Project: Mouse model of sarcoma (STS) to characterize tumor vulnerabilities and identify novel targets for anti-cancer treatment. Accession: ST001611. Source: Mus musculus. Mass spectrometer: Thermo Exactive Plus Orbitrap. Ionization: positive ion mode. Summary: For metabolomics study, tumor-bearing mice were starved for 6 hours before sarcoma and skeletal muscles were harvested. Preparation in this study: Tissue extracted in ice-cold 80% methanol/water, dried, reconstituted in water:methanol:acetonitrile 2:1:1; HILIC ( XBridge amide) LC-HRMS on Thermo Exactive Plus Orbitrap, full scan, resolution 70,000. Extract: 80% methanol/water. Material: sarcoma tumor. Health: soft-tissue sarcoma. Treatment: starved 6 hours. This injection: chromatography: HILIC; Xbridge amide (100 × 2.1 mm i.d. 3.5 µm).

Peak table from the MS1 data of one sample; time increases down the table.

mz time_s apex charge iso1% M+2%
145.097 128 1.5e5 - - -
72.045 128 1.2e5 - - -
243.685 128 1.1e5 - - -
146.118 128 1.0e5 - - -
677.458 128 8.6e4 - - -
152.983 128 6.6e4 - - -
151.097 128 6.2e4 - - -
498.464 128 6.1e4 - - -
176.071 128 5.7e4 - - -
341.317 128 5.4e4 - - -
394.275 128 5.1e4 - - -
261.131 128 4.7e4 - - -
509.229 128 4.6e4 - - -
327.202 128 4.4e4 - - -
176.085 128 4.4e4 - - -
245.186 128 4.2e4 - - -
236.150 128 4.1e4 - - -
609.592 128 3.5e4 - - -
96.044 128 3.5e4 - - -
237.124 128 2.8e4 - - -
135.102 128 2.4e4 - - -
220.118 129 3.2e5 - - -
201.135 129 5.6e4 - - -
159.059 129 4.5e4 - - -
89.060 129 4.2e4 - - -
485.359 130 2.1e5 1 29 -
552.511 130 4.9e4 - - -
540.475 130 4.9e4 - - -
393.348 130 3.2e4 - - -
139.123 130 2.7e4 - - -
375.311 131 2.7e5 1 27 -
677.617 131 2.5e5 1 44 -
283.176 131 2.4e5 - - -
82.079 131 2.2e5 - - -
311.295 131 1.9e5 1 21 -
344.228 131 1.8e5 - - -
653.620 131 1.3e5 1 45 -
371.327 131 1.2e5 - - -
560.401 131 9.7e4 1 47 -
508.340 131 6.6e4 - - -
